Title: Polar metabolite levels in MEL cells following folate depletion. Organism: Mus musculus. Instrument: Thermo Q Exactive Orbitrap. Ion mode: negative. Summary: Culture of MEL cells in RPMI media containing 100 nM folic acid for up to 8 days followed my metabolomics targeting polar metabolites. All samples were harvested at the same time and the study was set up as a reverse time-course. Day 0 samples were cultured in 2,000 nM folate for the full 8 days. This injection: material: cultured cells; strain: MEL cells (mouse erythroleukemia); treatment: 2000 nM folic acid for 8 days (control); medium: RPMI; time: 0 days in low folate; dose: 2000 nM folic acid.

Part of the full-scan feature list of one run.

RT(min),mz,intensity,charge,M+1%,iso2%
0.08,232.925,5.4e5,-,-,-
0.08,106.041,2.9e5,-,-,-
0.08,194.941,1.8e5,-,-,-
0.08,105.990,1.3e5,-,-,-
0.25,182.010,2.4e4,-,-,-
0.38,107.037,3.3e4,-,-,-
0.45,95.980,5.3e5,-,-,-
0.45,381.205,2.5e4,-,-,-
0.50,116.983,2.4e4,-,-,-
0.55,125.900,3.8e4,-,-,-
0.60,275.168,2.8e4,-,-,-
0.72,127.898,2.9e4,-,-,-
0.77,281.177,2.6e4,-,-,-
0.77,308.297,2.4e4,-,-,-
0.80,125.900,4.7e4,-,-,-
0.82,132.057,7.1e4,-,-,-
0.82,186.078,2.9e4,-,-,-
0.85,78.967,2.7e4,-,-,-
0.90,215.013,2.9e4,-,-,-
0.92,125.900,4.6e4,-,-,-
0.92,295.208,2.5e4,-,-,-
0.97,232.925,3.2e5,-,-,-
0.97,310.903,1.3e5,-,-,-
0.97,370.870,1.1e5,-,-,-
0.97,154.948,9.6e4,-,-,-
0.97,194.941,7.9e4,-,-,-
0.97,233.925,4.3e4,-,-,-
1.02,95.980,5.4e5,-,-,-
1.04,275.168,2.4e4,-,-,-
1.09,85.005,5.4e4,-,-,-
1.09,426.862,2.3e4,-,-,-
1.12,117.020,2.5e5,-,-,-
1.14,116.929,3.8e5,-,-,-
1.14,125.900,6.4e4,-,-,-
1.19,95.980,5.4e5,-,-,-
1.19,144.976,3.4e5,-,-,-
1.19,232.925,2.3e5,-,-,-
1.19,150.068,2.9e4,-,-,-
1.19,175.062,2.8e4,-,-,-
1.27,278.185,2.3e4,-,-,-
1.34,94.978,6.3e4,-,-,-
1.34,125.900,5.3e4,-,-,-
1.34,95.012,3.3e4,-,-,-
1.34,334.897,2.4e4,-,-,-
1.42,198.078,2.4e4,-,-,-
1.56,125.901,4.9e4,-,-,-
1.59,465.306,5.6e5,1,31,-
1.59,791.494,5.2e5,1,43,-
1.59,232.925,4.9e5,-,-,-
1.59,832.519,4.6e5,-,-,-
1.59,881.527,4.2e5,1,56,-
1.59,911.571,4.1e5,1,45,22
1.59,810.537,3.7e5,1,43,-
1.59,416.763,3.6e5,2,31,-
1.59,771.525,3.4e5,1,58,-
1.59,403.755,2.7e5,2,51,-
1.59,132.057,2.7e5,-,-,-
1.59,106.041,2.3e5,-,-,-
1.59,817.509,2.2e5,-,-,-
1.59,107.037,2.2e5,-,-,-
1.59,145.052,2.1e5,-,-,-
1.59,769.509,2.0e5,1,69,-
1.59,843.526,1.9e5,-,-,-
1.59,310.903,1.8e5,-,-,-
1.59,797.541,1.8e5,1,53,-
1.59,194.940,1.7e5,-,-,-
1.59,743.492,1.6e5,1,63,-
1.59,154.948,1.6e5,-,-,-
1.59,417.770,1.4e5,-,-,-
1.59,148.052,1.2e5,-,-,-
1.59,767.495,1.1e5,-,-,-
1.59,173.958,1.0e5,-,-,-
1.59,845.538,9.7e4,-,-,-
1.59,580.366,9.1e4,-,-,-
1.59,388.787,8.9e4,-,-,-
1.59,365.241,8.5e4,-,-,-
1.59,227.093,7.4e4,-,-,-
1.59,83.061,7.4e4,-,-,-
1.59,841.510,7.0e4,-,-,-
1.59,175.063,6.9e4,-,-,-
1.59,873.557,6.8e4,-,-,-
1.59,83.059,5.3e4,-,-,-
1.61,806.505,5.6e5,1,56,-
1.61,782.505,5.5e5,1,45,-
1.61,758.505,4.6e5,1,39,-
1.61,859.542,4.6e5,1,58,-
1.61,786.537,4.4e5,1,46,-
1.61,784.520,4.3e5,1,45,-
1.61,719.493,3.9e5,1,56,26
1.61,857.526,3.9e5,1,53,-
1.61,449.251,3.6e5,2,51,-
1.61,462.258,3.4e5,2,59,-
1.61,907.541,3.1e5,1,38,-
1.61,423.754,3.1e5,2,50,-
1.61,763.520,3.0e5,-,-,-
1.61,379.755,2.6e5,2,36,-
1.61,365.739,2.2e5,2,38,-
1.61,378.747,2.0e5,-,-,-
1.61,402.747,1.9e5,2,41,-
1.61,392.762,1.9e5,2,47,-
1.61,390.747,1.8e5,2,58,-
1.61,450.258,1.8e5,2,46,-
1.61,391.755,1.7e5,2,71,-
1.61,448.243,1.7e5,-,-,-
1.61,812.552,1.6e5,1,36,-
1.61,415.755,1.6e5,-,-,-
1.61,717.477,1.5e5,1,42,-
1.61,404.762,1.5e5,1,31,-
1.61,855.511,1.4e5,1,74,-
1.61,405.264,1.3e5,2,37,-
1.61,461.251,1.2e5,-,-,-
1.61,780.489,1.1e5,-,-,-
1.61,473.284,1.0e5,-,-,-
1.61,804.489,8.0e4,-,-,-
1.61,756.490,7.3e4,-,-,-
1.61,691.462,7.0e4,-,-,-
1.61,871.542,6.8e4,-,-,-
1.61,521.399,6.5e4,-,-,-
1.61,486.258,6.2e4,-,-,-
1.61,831.507,5.9e4,-,-,-
1.63,945.363,4.7e5,1,78,-
1.63,425.259,2.8e5,-,-,-
1.63,892.578,1.8e5,1,54,-
1.63,395.249,1.3e5,-,-,-
1.63,477.291,7.2e4,-,-,-
1.63,901.550,6.1e4,-,-,-
1.63,261.150,4.9e4,-,-,-
1.66,367.360,4.8e5,1,24,-
1.66,339.328,4.5e5,1,30,-
1.66,381.233,4.0e5,1,18,-
1.66,313.079,3.7e5,-,-,-
1.66,804.583,3.3e5,1,55,-
1.66,868.578,3.2e5,1,42,-
1.66,307.196,2.7e5,-,-,-
1.66,311.296,2.7e5,-,-,-
1.66,775.553,2.6e5,1,56,-
1.66,337.313,2.6e5,-,-,-
1.66,337.207,2.5e5,-,-,-
1.66,273.128,2.4e5,-,-,-
1.66,866.563,2.4e5,1,41,-
1.66,534.490,2.4e5,1,47,-
1.66,736.498,2.3e5,1,52,-
1.66,722.518,2.0e5,-,-,-
1.66,840.548,2.0e5,1,55,-
1.66,393.375,2.0e5,-,-,-
1.66,671.469,1.5e5,1,54,-
1.66,870.594,1.5e5,1,53,-
1.66,351.223,1.4e5,-,-,-
1.66,321.212,1.4e5,-,-,-
1.66,778.531,1.3e5,-,-,-
1.66,699.501,1.1e5,1,67,-
1.66,673.487,1.1e5,-,-,-
1.66,508.475,1.1e5,-,-,-
1.66,353.344,1.1e5,-,-,-
1.66,351.328,8.8e4,-,-,-
1.66,802.567,7.5e4,-,-,-
1.66,395.391,6.4e4,-,-,-
1.68,844.579,5.4e5,1,51,-
1.68,397.228,5.4e5,1,21,-
1.68,806.598,5.1e5,1,44,15
1.68,738.513,5.0e5,1,55,-
1.68,778.567,4.6e5,1,55,18
1.68,309.281,3.2e5,1,23,-
1.68,842.564,3.1e5,1,52,-
1.68,816.546,3.0e5,1,44,-
1.68,788.526,2.4e5,1,65,-
1.68,441.254,1.9e5,-,-,-
1.68,832.578,1.6e5,1,55,-
1.68,804.546,1.5e5,-,-,-
1.68,689.480,1.5e5,-,-,-
1.68,714.514,1.4e5,-,-,-
1.68,830.597,1.3e5,1,51,-
1.68,894.592,1.3e5,-,-,-
1.68,645.454,1.2e5,-,-,-
1.68,363.328,1.2e5,-,-,-
1.68,311.100,1.0e5,-,-,-
1.68,724.534,1.0e5,-,-,-
1.68,688.498,1.0e5,-,-,-
1.68,828.582,9.6e4,-,-,-
1.68,700.535,9.5e4,-,-,-
1.68,323.170,9.4e4,-,-,-
1.68,297.281,9.3e4,-,-,-
1.68,353.217,8.5e4,-,-,-
1.68,88.063,8.3e4,-,-,-
1.68,367.217,8.1e4,-,-,-
1.68,411.244,7.2e4,-,-,-
1.68,295.265,7.2e4,-,-,-
1.68,91.178,7.1e4,-,-,-
1.68,88.062,6.2e4,-,-,-
1.68,730.473,5.6e4,-,-,-
1.71,353.202,5.4e5,1,21,-
1.71,309.174,4.8e5,1,17,-
1.71,483.276,2.7e5,-,-,-
1.71,806.561,2.7e5,1,34,-
1.71,644.603,2.6e5,1,53,-
1.71,832.613,1.9e5,1,47,-
1.71,327.234,1.9e5,-,-,-
1.71,509.290,1.7e5,-,-,-
1.71,307.265,1.6e5,-,-,-
1.71,352.323,1.5e5,-,-,-
